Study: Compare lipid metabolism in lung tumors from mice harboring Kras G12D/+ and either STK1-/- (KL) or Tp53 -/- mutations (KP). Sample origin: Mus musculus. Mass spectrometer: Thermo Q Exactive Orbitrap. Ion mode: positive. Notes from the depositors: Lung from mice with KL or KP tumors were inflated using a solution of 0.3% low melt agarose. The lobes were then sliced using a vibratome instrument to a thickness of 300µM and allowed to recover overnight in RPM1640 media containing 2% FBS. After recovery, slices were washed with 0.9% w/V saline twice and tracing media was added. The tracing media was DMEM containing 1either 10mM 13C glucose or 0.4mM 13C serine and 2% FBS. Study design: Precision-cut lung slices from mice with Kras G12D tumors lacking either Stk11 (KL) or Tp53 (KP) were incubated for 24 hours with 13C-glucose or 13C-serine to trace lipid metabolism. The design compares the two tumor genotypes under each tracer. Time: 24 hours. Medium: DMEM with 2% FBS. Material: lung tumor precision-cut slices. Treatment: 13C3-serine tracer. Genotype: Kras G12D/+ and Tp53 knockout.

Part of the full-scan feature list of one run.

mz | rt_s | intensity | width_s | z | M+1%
929.778 | 892 | 1.2e6 | 18 | - | -
945.694 | 892 | 7.0e5 | 11 | - | -
680.582 | 892 | 8.0e5 | 7 | 1 | 50
717.622 | 892 | 5.1e5 | 9 | - | -
660.665 | 893 | 1.7e6 | 8 | 1 | 64
878.685 | 893 | 7.1e5 | 7 | 1 | 58
1703.439 | 893 | 6.3e5 | 4 | - | -
1706.446 | 893 | 5.6e5 | 11 | - | -
586.577 | 893 | 5.4e5 | 6 | - | -
821.663 | 893 | 2.5e6 | 12 | - | -
980.278 | 893 | 1.9e6 | 6 | - | -
1502.408 | 893 | 1.5e6 | 14 | - | -
678.677 | 893 | 7.6e5 | 5 | - | -
859.698 | 893 | 4.9e5 | 15 | - | -
838.639 | 893 | 4.6e5 | 12 | - | -
981.278 | 894 | 2.1e6 | 6 | 1 | 88
928.774 | 894 | 1.8e6 | 13 | - | -
679.680 | 894 | 6.6e5 | 6 | 1 | 46
551.540 | 894 | 6.3e5 | 6 | - | -
804.684 | 894 | 5.5e5 | 9 | 1 | 56
1498.410 | 894 | 1.3e6 | 16 | - | -
971.774 | 894 | 8.2e5 | 5 | - | -
569.550 | 894 | 5.6e5 | 6 | - | -
1702.495 | 895 | 5.6e5 | 15 | 1 | 49
963.896 | 896 | 2.1e6 | 52 | - | -
927.783 | 896 | 1.8e6 | 16 | - | -
768.698 | 896 | 1.4e6 | 13 | - | -
801.684 | 896 | 1.0e6 | 7 | 1 | 49
837.636 | 896 | 6.9e5 | 13 | - | -
887.653 | 896 | 5.3e5 | 13 | - | -
946.697 | 896 | 5.1e5 | 9 | - | -
951.741 | 896 | 5.0e5 | 24 | - | -
930.780 | 896 | 4.8e5 | 17 | - | -
961.893 | 896 | 5.4e6 | 69 | - | -
692.618 | 896 | 3.7e6 | 8 | 1 | 45
822.668 | 896 | 1.5e6 | 8 | - | -
866.742 | 896 | 1.3e6 | 6 | - | -
552.507 | 896 | 1.0e6 | 22 | 1 | 28
869.731 | 896 | 9.5e5 | 14 | - | -
1009.892 | 896 | 6.4e5 | 19 | - | -
670.649 | 896 | 5.6e5 | 8 | - | -
954.760 | 896 | 5.6e5 | 18 | - | -
946.725 | 896 | 4.9e5 | 8 | 1 | 71
890.724 | 897 | 2.9e6 | 12 | 1 | 83
658.585 | 897 | 5.7e5 | 6 | - | -
623.503 | 897 | 8.9e5 | 23 | 1 | 53
688.660 | 897 | 8.4e5 | 5 | 1 | 50
943.715 | 897 | 4.6e5 | 20 | - | -
959.884 | 898 | 4.2e6 | 51 | - | -
1445.946 | 898 | 1.7e6 | 8 | 1 | 98
1781.466 | 898 | 5.9e5 | 10 | 1 | 68
861.680 | 898 | 4.6e5 | 5 | - | -
1423.964 | 899 | 4.0e6 | 8 | 1 | 95
573.487 | 899 | 2.9e6 | 7 | 1 | 41
551.503 | 899 | 2.7e6 | 24 | - | -
836.806 | 899 | 8.1e5 | 21 | 1 | 57
1076.918 | 899 | 5.3e5 | 20 | - | -
926.780 | 899 | 2.8e6 | 16 | - | -
939.795 | 899 | 1.3e6 | 18 | - | -
832.731 | 899 | 1.3e6 | 18 | - | -
674.608 | 899 | 9.8e5 | 7 | - | -
840.708 | 899 | 5.1e5 | 5 | - | -
968.827 | 899 | 4.8e5 | 15 | - | -
1440.991 | 900 | 5.2e6 | 8 | 1 | 88
903.734 | 900 | 3.5e6 | 29 | - | -
830.699 | 900 | 1.4e6 | 9 | 1 | 62
766.635 | 900 | 7.3e5 | 6 | 1 | 59
675.611 | 900 | 7.0e5 | 6 | - | -
860.676 | 900 | 5.0e5 | 6 | - | -
638.644 | 900 | 4.4e6 | 6 | 1 | 61
657.581 | 900 | 1.4e6 | 7 | - | -
962.893 | 901 | 3.6e6 | 53 | - | -
833.738 | 901 | 8.7e5 | 6 | - | -
940.796 | 901 | 7.8e5 | 16 | 1 | 55
712.681 | 901 | 5.6e5 | 7 | - | -
938.792 | 901 | 2.2e6 | 18 | - | -
650.609 | 901 | 1.1e6 | 5 | - | -
964.900 | 901 | 9.3e5 | 45 | 1 | 93
879.745 | 901 | 7.7e5 | 15 | - | -
953.757 | 901 | 6.7e5 | 23 | - | -
895.749 | 901 | 6.1e5 | 12 | - | -
917.699 | 902 | 5.2e6 | 20 | 1 | 66
968.760 | 902 | 2.4e6 | 52 | - | -
799.716 | 902 | 7.3e5 | 28 | - | -
1780.463 | 902 | 5.9e5 | 12 | - | -
995.773 | 902 | 5.4e5 | 16 | - | -
1075.914 | 902 | 5.3e5 | 23 | - | -
654.603 | 902 | 4.8e5 | 8 | - | -
682.670 | 902 | 1.0e6 | 7 | 1 | 64
847.743 | 902 | 9.5e5 | 10 | - | -
612.593 | 902 | 6.4e5 | 9 | - | -
1515.006 | 903 | 7.5e5 | 6 | - | -
865.713 | 903 | 4.7e6 | 8 | - | -
1498.982 | 903 | 4.6e5 | 9 | 1 | 66
841.715 | 904 | 9.1e5 | 20 | - | -
798.695 | 904 | 8.1e5 | 7 | 1 | 59
665.663 | 904 | 7.2e5 | 5 | 1 | 67
871.678 | 905 | 1.3e6 | 21 | 1 | 72
664.660 | 905 | 1.0e6 | 6 | - | -
1497.980 | 905 | 4.8e5 | 8 | - | -
1516.010 | 905 | 6.3e5 | 8 | - | -
796.720 | 906 | 6.5e5 | 11 | - | -
834.730 | 906 | 5.2e5 | 6 | - | -
1529.381 | 906 | 1.7e6 | 7 | 1 | 109
1551.363 | 906 | 1.6e6 | 8 | 1 | 113
813.637 | 906 | 1.6e6 | 12 | - | -
1477.347 | 906 | 8.3e5 | 8 | 1 | 103
854.699 | 906 | 5.6e5 | 10 | 1 | 67
655.660 | 906 | 4.9e5 | 7 | - | -
688.600 | 907 | 1.8e6 | 7 | 1 | 54
614.623 | 907 | 3.4e6 | 7 | 1 | 55
798.666 | 907 | 2.6e6 | 17 | - | -
1447.301 | 907 | 1.8e6 | 7 | 1 | 98
519.441 | 907 | 5.3e5 | 12 | - | -
710.695 | 908 | 1.1e6 | 9 | 1 | 54
1425.318 | 908 | 7.9e5 | 6 | 1 | 110
742.634 | 908 | 7.3e5 | 9 | - | -
1554.374 | 908 | 6.4e5 | 7 | - | -
602.623 | 908 | 5.1e5 | 6 | - | -
814.640 | 909 | 9.2e5 | 12 | - | -
799.669 | 909 | 8.9e5 | 10 | - | -
856.715 | 909 | 4.8e5 | 13 | - | -
709.692 | 910 | 2.2e6 | 8 | - | -
822.718 | 910 | 8.5e5 | 5 | - | -
770.650 | 910 | 6.1e5 | 7 | - | -
743.637 | 910 | 5.6e5 | 4 | - | -
908.709 | 910 | 5.5e5 | 9 | 1 | 54
1493.013 | 910 | 5.1e5 | 9 | - | -
708.698 | 910 | 4.5e5 | 6 | - | -
797.662 | 910 | 4.5e6 | 16 | - | -
1348.280 | 910 | 2.1e6 | 5 | 1 | 89
1491.007 | 910 | 1.1e6 | 7 | - | -
880.776 | 910 | 6.1e5 | 19 | - | -
1474.979 | 911 | 9.5e5 | 9 | 1 | 50
608.634 | 911 | 7.9e5 | 8 | 1 | 47
717.637 | 911 | 5.5e5 | 10 | - | -
561.485 | 911 | 4.7e5 | 9 | - | -
1326.300 | 911 | 2.4e6 | 6 | 1 | 102
754.691 | 911 | 1.9e6 | 11 | - | -
1492.010 | 912 | 9.2e5 | 8 | - | -
714.616 | 912 | 8.1e5 | 7 | - | -
1374.295 | 912 | 7.9e5 | 6 | 1 | 91
1471.019 | 912 | 5.5e5 | 6 | - | -
755.695 | 913 | 1.1e6 | 12 | 1 | 31
716.634 | 913 | 8.9e5 | 19 | - | -
871.744 | 913 | 1.6e6 | 13 | 1 | 32
735.708 | 913 | 1.3e6 | 8 | 1 | 51
1352.315 | 913 | 1.2e6 | 4 | 1 | 99
1473.316 | 913 | 6.9e5 | 5 | 1 | 74
583.566 | 914 | 3.7e6 | 6 | 1 | 44
1473.971 | 914 | 1.7e6 | 9 | - | -
566.559 | 914 | 1.4e6 | 7 | - | -
640.639 | 914 | 1.1e6 | 6 | 1 | 43
1471.962 | 914 | 3.7e6 | 8 | - | -
718.634 | 914 | 2.5e6 | 9 | 1 | 47
798.712 | 914 | 1.2e6 | 27 | - | -
884.710 | 914 | 4.6e5 | 12 | - | -
842.744 | 915 | 2.5e6 | 6 | - | -
865.731 | 915 | 4.7e5 | 6 | - | -
831.667 | 915 | 5.3e6 | 9 | 1 | 41
844.750 | 915 | 1.8e6 | 5 | 1 | 44
1472.965 | 916 | 3.0e6 | 9 | - | -
934.786 | 916 | 1.1e6 | 15 | - | -
852.645 | 916 | 6.1e5 | 9 | 1 | 65
870.745 | 916 | 4.7e6 | 17 | - | -
634.650 | 916 | 1.8e6 | 7 | 1 | 65
650.609 | 916 | 1.0e6 | 5 | 1 | 47
947.771 | 916 | 8.9e5 | 11 | - | -
598.577 | 916 | 6.0e5 | 7 | 1 | 50
864.726 | 916 | 4.9e5 | 6 | - | -
920.311 | 917 | 7.8e5 | 6 | - | -
912.834 | 917 | 5.7e5 | 18 | - | -
661.617 | 917 | 4.9e5 | 30 | - | -
1353.372 | 918 | 3.3e6 | 10 | - | -
910.822 | 918 | 1.5e6 | 17 | - | -
946.767 | 918 | 1.4e6 | 12 | - | -
1035.906 | 918 | 1.4e6 | 36 | 1 | 60
873.694 | 918 | 1.0e6 | 12 | 1 | 69
1032.896 | 918 | 1.3e6 | 28 | - | -
1355.370 | 918 | 1.3e6 | 10 | 1 | 58
856.679 | 918 | 7.3e5 | 7 | 1 | 65
883.832 | 918 | 4.8e5 | 17 | - | -
921.312 | 919 | 7.3e5 | 6 | 1 | 65
1350.373 | 919 | 3.1e6 | 11 | 1 | 123
904.775 | 919 | 9.9e5 | 23 | 1 | 81
903.741 | 920 | 2.1e6 | 16 | 1 | 60
1037.910 | 920 | 6.2e5 | 17 | - | -
836.734 | 920 | 5.2e5 | 10 | 1 | 65
952.776 | 921 | 1.9e6 | 14 | 1 | 63
911.825 | 921 | 1.1e6 | 21 | - | -
796.666 | 921 | 7.3e5 | 7 | - | -
531.462 | 921 | 6.7e5 | 54 | - | -
1354.371 | 921 | 2.0e6 | 11 | - | -
901.795 | 921 | 1.4e6 | 20 | 1 | 21
1040.770 | 921 | 1.3e6 | 11 | 1 | 85
1416.991 | 921 | 8.7e5 | 12 | - | -
876.726 | 921 | 6.4e5 | 8 | - | -
965.873 | 921 | 5.9e5 | 15 | - | -
647.558 | 922 | 2.0e6 | 6 | 1 | 40
625.576 | 922 | 5.1e5 | 7 | - | -
942.847 | 922 | 5.0e5 | 20 | - | -
647.459 | 922 | 2.8e6 | 6 | 1 | 55
810.754 | 922 | 1.9e6 | 19 | - | -
848.682 | 922 | 1.7e6 | 23 | - | -
854.744 | 922 | 1.2e6 | 6 | 1 | 80
866.780 | 922 | 5.6e5 | 14 | 1 | 74
875.720 | 922 | 4.5e5 | 13 | - | -
1417.995 | 923 | 8.2e5 | 11 | - | -
1399.964 | 923 | 8.0e5 | 13 | 1 | 93
847.679 | 924 | 2.6e6 | 21 | - | -
610.585 | 924 | 8.8e5 | 7 | - | -
938.672 | 924 | 5.2e5 | 9 | - | -
779.747 | 924 | 3.4e6 | 29 | - | -
921.694 | 924 | 3.0e6 | 9 | 1 | 57
1033.899 | 924 | 9.8e5 | 21 | - | -
894.693 | 924 | 7.2e5 | 13 | - | -
971.710 | 924 | 6.7e5 | 31 | - | -
891.857 | 924 | 6.1e5 | 21 | - | -
922.725 | 924 | 5.9e5 | 8 | - | -
781.459 | 925 | 3.2e6 | 6 | 1 | 35
985.890 | 925 | 1.5e6 | 52 | - | -
811.758 | 925 | 1.0e6 | 17 | - | -
699.678 | 925 | 1.2e6 | 15 | 1 | 50
937.668 | 925 | 8.3e5 | 10 | - | -
603.535 | 925 | 7.5e5 | 34 | 1 | 47
994.784 | 925 | 5.2e5 | 7 | - | -
605.548 | 926 | 3.4e6 | 6 | 1 | 36
656.582 | 926 | 1.2e6 | 7 | 1 | 55
863.653 | 926 | 7.2e5 | 15 | 1 | 61
981.864 | 926 | 2.4e6 | 29 | - | -
861.810 | 926 | 1.2e6 | 24 | - | -
912.797 | 926 | 1.1e6 | 27 | - | -
783.699 | 926 | 6.4e5 | 19 | - | -
923.702 | 926 | 5.6e5 | 10 | - | -
972.713 | 926 | 5.1e5 | 19 | - | -
909.789 | 927 | 1.6e6 | 30 | - | -
780.750 | 927 | 1.0e6 | 30 | - | -
984.880 | 927 | 9.1e5 | 20 | - | -
890.854 | 927 | 8.3e5 | 23 | - | -
674.608 | 927 | 6.2e5 | 6 | - | -
1009.881 | 927 | 5.6e5 | 15 | - | -
659.597 | 927 | 5.5e5 | 10 | - | -
949.716 | 927 | 5.3e5 | 14 | - | -
624.592 | 928 | 7.0e5 | 8 | - | -
784.703 | 928 | 5.4e5 | 17 | - | -
862.813 | 928 | 4.5e5 | 23 | - | -
957.858 | 928 | 4.4e6 | 34 | - | -
987.915 | 928 | 3.8e6 | 54 | 1 | 40
980.864 | 928 | 3.0e6 | 31 | - | -
702.676 | 928 | 2.6e6 | 8 | 1 | 45
860.806 | 928 | 2.0e6 | 25 | - | -
947.709 | 928 | 1.8e6 | 12 | - | -
684.665 | 928 | 1.4e6 | 7 | 1 | 51
963.683 | 929 | 7.0e5 | 10 | 1 | 62
674.642 | 930 | 1.9e6 | 7 | - | -
934.822 | 930 | 1.6e6 | 34 | 1 | 73
633.581 | 930 | 1.5e6 | 9 | - | -
948.713 | 930 | 1.4e6 | 10 | - | -
1056.895 | 930 | 7.1e5 | 24 | - | -
939.790 | 930 | 4.9e5 | 10 | - | -
1004.864 | 931 | 2.0e6 | 38 | 1 | 72
668.618 | 931 | 2.0e6 | 10 | 1 | 45
1493.022 | 931 | 1.4e6 | 8 | 1 | 90
790.694 | 931 | 1.3e6 | 13 | 1 | 52
1475.995 | 931 | 1.1e6 | 8 | 1 | 94
788.748 | 931 | 8.8e5 | 12 | - | -
1008.876 | 931 | 6.5e5 | 31 | - | -
1497.977 | 931 | 6.1e5 | 8 | - | -
910.787 | 932 | 2.1e6 | 36 | 1 | 71
636.656 | 932 | 9.2e5 | 7 | 1 | 49
658.679 | 932 | 8.0e5 | 7 | 1 | 49
625.519 | 932 | 7.7e5 | 9 | 1 | 46
845.749 | 932 | 2.6e6 | 10 | - | -
828.744 | 932 | 1.9e6 | 15 | 1 | 57
675.645 | 932 | 1.6e6 | 6 | 1 | 63
946.727 | 932 | 1.1e6 | 12 | 1 | 49
1057.898 | 932 | 5.9e5 | 24 | - | -
890.764 | 932 | 4.9e5 | 25 | - | -
919.884 | 932 | 4.6e5 | 30 | - | -
696.686 | 933 | 4.6e6 | 6 | 1 | 45
846.751 | 933 | 2.8e6 | 10 | 1 | 77
878.759 | 933 | 2.1e6 | 14 | 1 | 50
1447.962 | 933 | 1.4e6 | 12 | - | -
784.732 | 933 | 1.2e6 | 10 | - | -
964.870 | 933 | 7.5e5 | 39 | - | -
540.504 | 933 | 6.0e5 | 8 | - | -
1059.905 | 933 | 5.5e5 | 31 | - | -
744.651 | 933 | 4.6e5 | 17 | - | -
660.666 | 933 | 4.5e5 | 6 | - | -
1425.980 | 933 | 2.5e6 | 13 | 1 | 94
574.491 | 933 | 8.9e5 | 8 | - | -
634.585 | 933 | 7.2e5 | 8 | - | -
913.800 | 933 | 7.1e5 | 34 | - | -
1498.981 | 933 | 5.3e5 | 12 | - | -
1443.007 | 934 | 3.4e6 | 13 | 1 | 86
905.745 | 934 | 7.2e5 | 28 | - | -
752.634 | 934 | 5.4e5 | 10 | 1 | 50
628.588 | 934 | 5.1e5 | 7 | - | -
573.488 | 934 | 1.4e6 | 12 | - | -
1448.965 | 935 | 1.7e6 | 11 | - | -
749.700 | 935 | 8.3e5 | 24 | - | -
859.753 | 935 | 5.6e5 | 9 | - | -
889.762 | 935 | 8.6e5 | 26 | - | -
697.589 | 935 | 4.5e5 | 15 | 1 | 53
994.774 | 935 | 4.5e5 | 15 | - | -
692.634 | 936 | 5.3e6 | 17 | 1 | 50
626.608 | 936 | 5.1e6 | 8 | 1 | 44
857.747 | 936 | 2.8e6 | 15 | - | -
591.571 | 936 | 2.7e6 | 8 | 1 | 45
748.696 | 936 | 1.6e6 | 28 | - | -
839.654 | 936 | 1.1e6 | 24 | - | -
716.618 | 936 | 4.8e5 | 9 | - | -
609.581 | 937 | 3.6e6 | 7 | 1 | 45
959.863 | 937 | 1.4e6 | 18 | 1 | 42
1007.874 | 937 | 1.3e6 | 38 | - | -
887.815 | 937 | 7.7e5 | 17 | - | -
1517.022 | 937 | 7.0e5 | 6 | 1 | 83
631.563 | 937 | 6.9e5 | 9 | - | -
1499.990 | 937 | 5.4e5 | 18 | 1 | 94
1061.930 | 937 | 4.9e5 | 41 | - | -
856.678 | 937 | 4.8e5 | 8 | - | -
979.852 | 938 | 1.7e6 | 36 | - | -
647.503 | 938 | 4.6e5 | 5 | - | -
897.694 | 938 | 4.5e6 | 15 | 1 | 65
958.859 | 938 | 2.4e6 | 25 | - | -
858.750 | 938 | 1.5e6 | 12 | - | -
676.623 | 938 | 9.5e5 | 6 | 1 | 47
979.764 | 938 | 5.3e5 | 15 | - | -
888.793 | 938 | 4.5e5 | 17 | - | -
1055.298 | 939 | 3.3e6 | 6 | - | -
897.755 | 939 | 2.3e6 | 11 | 1 | 31
1057.296 | 939 | 1.8e6 | 6 | 1 | 58
977.757 | 939 | 1.6e6 | 17 | - | -
686.641 | 939 | 1.0e6 | 7 | 1 | 57
667.670 | 939 | 8.3e5 | 6 | - | -
914.672 | 939 | 8.2e5 | 16 | - | -
840.657 | 939 | 6.8e5 | 13 | - | -
823.678 | 939 | 4.0e6 | 25 | 1 | 59
1054.296 | 939 | 3.1e6 | 6 | - | -
895.706 | 939 | 1.0e6 | 13 | 1 | 44
945.720 | 939 | 5.2e5 | 9 | - | -
934.760 | 939 | 5.1e5 | 13 | - | -
993.730 | 939 | 4.8e5 | 20 | - | -
901.709 | 939 | 4.6e5 | 5 | - | -
916.796 | 940 | 7.5e5 | 21 | - | -
959.804 | 940 | 5.5e5 | 30 | - | -
521.456 | 940 | 4.8e5 | 26 | 1 | 51
1056.295 | 940 | 2.8e6 | 6 | - | -
953.756 | 940 | 9.9e5 | 15 | 1 | 79
1734.470 | 940 | 4.8e5 | 13 | - | -
893.701 | 941 | 4.7e6 | 18 | - | -
896.752 | 941 | 4.0e6 | 12 | - | -
780.708 | 941 | 3.5e6 | 24 | 1 | 47
666.667 | 941 | 3.0e6 | 7 | - | -
742.649 | 941 | 1.7e6 | 18 | 1 | 65
914.792 | 941 | 1.7e6 | 21 | - | -
978.761 | 941 | 1.2e6 | 19 | - | -
899.702 | 941 | 1.0e6 | 10 | 1 | 20
682.597 | 941 | 8.2e5 | 7 | - | -
1059.293 | 941 | 4.7e5 | 7 | - | -
881.826 | 941 | 4.6e5 | 9 | - | -
978.848 | 941 | 2.3e6 | 37 | - | -
913.668 | 941 | 1.5e6 | 16 | - | -
886.786 | 942 | 1.5e6 | 46 | 1 | 62
1727.508 | 942 | 8.6e5 | 12 | 1 | 111
953.798 | 942 | 6.4e5 | 16 | - | -
924.732 | 942 | 1.2e6 | 8 | 1 | 22
855.745 | 943 | 8.8e5 | 8 | - | -
884.770 | 943 | 4.8e5 | 18 | - | -
707.541 | 943 | 4.7e5 | 36 | - | -
894.704 | 944 | 3.1e6 | 19 | - | -
1732.462 | 944 | 6.7e5 | 13 | 1 | 122
782.713 | 944 | 5.4e5 | 19 | - | -
902.780 | 944 | 2.9e6 | 18 | - | -
672.665 | 944 | 1.6e6 | 7 | 1 | 52
989.921 | 944 | 5.8e5 | 19 | - | -
1001.756 | 944 | 5.1e5 | 13 | 1 | 79
690.676 | 945 | 2.7e6 | 6 | 1 | 41
943.716 | 945 | 1.8e6 | 25 | - | -
915.795 | 945 | 1.2e6 | 17 | - | -
1729.515 | 945 | 5.9e5 | 13 | - | -
520.509 | 945 | 5.2e5 | 8 | - | -
952.794 | 945 | 9.6e5 | 21 | - | -
694.634 | 946 | 2.0e6 | 10 | 1 | 54
659.597 | 946 | 9.6e5 | 12 | 1 | 51
1495.029 | 946 | 5.0e5 | 12 | - | -
1493.022 | 946 | 1.1e6 | 8 | - | -
768.649 | 946 | 6.3e5 | 6 | 1 | 62
944.826 | 946 | 5.8e5 | 16 | - | -
903.784 | 947 | 1.9e6 | 18 | - | -
811.670 | 947 | 4.8e5 | 8 | 1 | 46
862.749 | 947 | 4.7e5 | 17 | - | -
965.809 | 947 | 9.2e5 | 10 | 1 | 59
623.503 | 947 | 6.7e5 | 13 | - | -
570.545 | 947 | 6.0e5 | 8 | 1 | 37
1679.419 | 947 | 5.9e5 | 8 | - | -
898.726 | 948 | 3.7e6 | 14 | 1 | 60
1473.978 | 948 | 3.6e6 | 10 | 1 | 95
944.719 | 948 | 1.2e6 | 24 | - | -
895.706 | 948 | 7.3e5 | 7 | - | -
